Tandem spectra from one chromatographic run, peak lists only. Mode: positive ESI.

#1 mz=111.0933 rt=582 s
mass_to_charge <- c(82.0662, 111.0920)
ab <- c(7, 100)

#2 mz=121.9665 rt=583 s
mass_to_charge <- c(94.0246, 103.9564, 106.0657, 121.9647)
ab <- c(20, 15, 11, 100)

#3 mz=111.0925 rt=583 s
mass_to_charge <- c(93.0418, 111.0897)
ab <- c(6, 100)

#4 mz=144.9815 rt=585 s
mass_to_charge <- c(85.0389, 104.0441, 105.8659, 121.9669, 131.9615)
ab <- c(6, 12, 5, 100, 14)

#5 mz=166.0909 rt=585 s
mass_to_charge <- c(83.0606, 84.0428, 84.0612, 122.0353, 123.0740, 123.0924, 124.0871, 125.0772, 125.0881, 126.0728, 148.0862)
ab <- c(3, 3, 6, 2, 3, 3, 100, 4, 5, 3, 14)

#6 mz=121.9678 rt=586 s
mass_to_charge <- c(94.0673, 95.0619, 121.9654)
ab <- c(46, 61, 100)

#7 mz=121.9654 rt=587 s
mass_to_charge <- c(121.0766, 121.9650, 122.0732, 122.0953)
ab <- c(31, 92, 100, 68)

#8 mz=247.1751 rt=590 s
mass_to_charge <- c(80.9472, 82.9425, 124.0858, 125.0883, 134.0388, 148.0855, 162.0877, 165.1116, 166.0850, 188.1166, 189.1154, 192.0204, 204.1278, 206.1373, 230.1371)
ab <- c(5, 9, 100, 28, 8, 8, 7, 15, 6, 7, 6, 6, 4, 15, 6)

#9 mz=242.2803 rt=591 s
mass_to_charge <- c(85.1004, 113.1328, 242.2831)
ab <- c(17, 2, 100)

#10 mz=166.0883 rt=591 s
mass_to_charge <- c(83.0587, 84.0463, 118.8585, 123.0915, 124.0870, 125.0812, 137.0707, 138.0280, 138.1023, 148.0520, 148.0694, 148.0901, 149.0743)
ab <- c(4, 5, 4, 3, 100, 5, 2, 3, 2, 3, 3, 3, 2)

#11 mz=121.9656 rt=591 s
mass_to_charge <- c(80.0517, 83.0559, 95.0591, 121.9637)
ab <- c(63, 80, 95, 100)

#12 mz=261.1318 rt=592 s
mass_to_charge <- c(90.9797, 126.0256, 165.1127, 167.9924, 202.0606, 205.1094, 216.0680, 218.1276, 220.1274, 259.1233, 259.1475, 261.1297)
ab <- c(4, 4, 3, 5, 5, 4, 5, 5, 4, 4, 5, 100)

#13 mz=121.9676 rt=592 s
mass_to_charge <- c(75.7441, 121.9674)
ab <- c(10, 100)

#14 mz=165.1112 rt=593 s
mass_to_charge <- c(80.9462, 83.0592, 106.0668, 123.0782, 124.0867, 125.0891, 147.0880, 148.0866, 165.1087)
ab <- c(6, 6, 4, 5, 100, 7, 7, 33, 47)

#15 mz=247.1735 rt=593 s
mass_to_charge <- c(80.9478, 124.0371, 124.0854, 125.0881, 148.0850, 158.0957, 165.1124, 166.1172, 189.1102, 190.1640, 204.1240, 206.1444, 229.1427)
ab <- c(12, 5, 100, 4, 6, 4, 5, 8, 5, 5, 6, 16, 4)

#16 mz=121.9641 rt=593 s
mass_to_charge <- c(94.0652, 121.9650)
ab <- c(58, 100)

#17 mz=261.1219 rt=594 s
mass_to_charge <- c(90.9749, 91.9288, 124.0911, 203.0341, 247.0791, 259.0841, 259.1125, 259.1360)
ab <- c(100, 52, 30, 31, 27, 35, 27, 26)

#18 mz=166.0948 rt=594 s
mass_to_charge <- c(80.9486, 83.0615, 85.0418, 107.9659, 120.0828, 124.0862, 125.0704, 125.0897, 138.0258, 148.0865, 151.0126, 156.1530, 166.0983)
ab <- c(2, 3, 1, 1, 1, 43, 5, 4, 2, 5, 3, 1, 100)

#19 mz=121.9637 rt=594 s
mass_to_charge <- c(103.9547, 121.9643)
ab <- c(15, 100)

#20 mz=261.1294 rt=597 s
mass_to_charge <- c(123.0447, 124.0853, 126.0268, 134.9809, 149.0689, 191.8987, 205.0402, 261.1313)
ab <- c(4, 4, 7, 4, 3, 3, 3, 100)

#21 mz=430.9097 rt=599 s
mass_to_charge <- c(90.9748, 103.0392, 140.0693, 158.9678, 162.9990, 170.0365, 190.0202, 195.0102, 198.9716, 211.9746, 216.9220, 220.9494, 222.9831, 226.9508, 227.9464, 263.0872, 284.0166, 294.9359, 295.0902, 306.8149, 326.1302, 342.1542, 353.0199, 362.9240, 388.0005, 388.0714, 428.2963, 428.3248, 429.2870)
ab <- c(20, 6, 8, 30, 7, 10, 5, 8, 8, 5, 6, 4, 5, 100, 7, 5, 7, 7, 5, 8, 6, 5, 4, 20, 4, 8, 16, 9, 33)

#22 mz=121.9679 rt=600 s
mass_to_charge <- c(94.0763, 121.9663)
ab <- c(10, 100)

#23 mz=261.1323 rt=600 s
mass_to_charge <- c(90.9750, 132.0551, 157.9983, 223.9408, 261.1305)
ab <- c(14, 3, 4, 6, 100)

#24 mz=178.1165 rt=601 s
mass_to_charge <- c(91.0563, 97.1007, 119.0209, 119.0462, 121.0390, 122.0821, 135.0895, 136.0756, 138.1265, 160.0876, 176.1482)
ab <- c(30, 48, 18, 100, 18, 30, 35, 43, 35, 20, 22)

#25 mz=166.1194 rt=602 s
mass_to_charge <- c(81.0427, 84.0451, 124.0866, 125.0839, 126.1259, 137.1084, 148.0874, 149.0811, 159.0528)
ab <- c(4, 9, 100, 17, 6, 4, 11, 4, 8)

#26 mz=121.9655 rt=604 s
mass_to_charge <- c(80.0484, 121.9671)
ab <- c(16, 100)

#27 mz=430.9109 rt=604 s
mass_to_charge <- c(82.9465, 90.9773, 98.9809, 161.0197, 167.0698, 171.0286, 179.0789, 190.9036, 205.9833, 220.8248, 226.9499, 227.9550, 242.9215, 246.0217, 250.8789, 262.8635, 264.9485, 283.0082, 283.2663, 315.9683, 318.9538, 345.1074, 362.9339, 370.0267, 373.2281, 428.1706, 428.3158, 429.2782, 429.3319, 429.3707)
ab <- c(6, 16, 5, 10, 8, 7, 8, 7, 7, 4, 100, 19, 7, 6, 5, 5, 7, 6, 5, 7, 8, 7, 7, 5, 5, 4, 7, 23, 10, 7)

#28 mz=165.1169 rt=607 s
mass_to_charge <- c(83.0562, 84.0430, 123.0942, 124.0871, 125.0756, 148.0871)
ab <- c(6, 6, 5, 100, 5, 13)

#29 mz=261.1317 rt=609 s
mass_to_charge <- c(90.9759, 125.0338, 126.0273, 132.9848, 170.9500, 175.0945, 201.0705, 202.0936, 214.0526, 217.0967, 220.1332, 261.1313)
ab <- c(31, 7, 15, 4, 9, 5, 4, 4, 7, 4, 5, 100)

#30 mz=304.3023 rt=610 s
mass_to_charge <- c(91.0533, 92.0610, 103.9864, 136.1158, 147.0113, 151.0118, 155.9682, 168.0357, 170.0265, 185.8921, 189.0247, 190.0222, 212.2409, 213.2426, 220.9584, 236.9903, 258.0043, 260.7122, 304.2993)
ab <- c(5, 5, 4, 6, 5, 9, 4, 14, 3, 4, 4, 18, 12, 4, 4, 4, 4, 6, 100)

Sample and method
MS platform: maXis
Study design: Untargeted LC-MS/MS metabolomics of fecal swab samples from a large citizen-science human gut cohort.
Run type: blank
Study: AmericanGut3K dataset
Tags: Fecal
MassIVE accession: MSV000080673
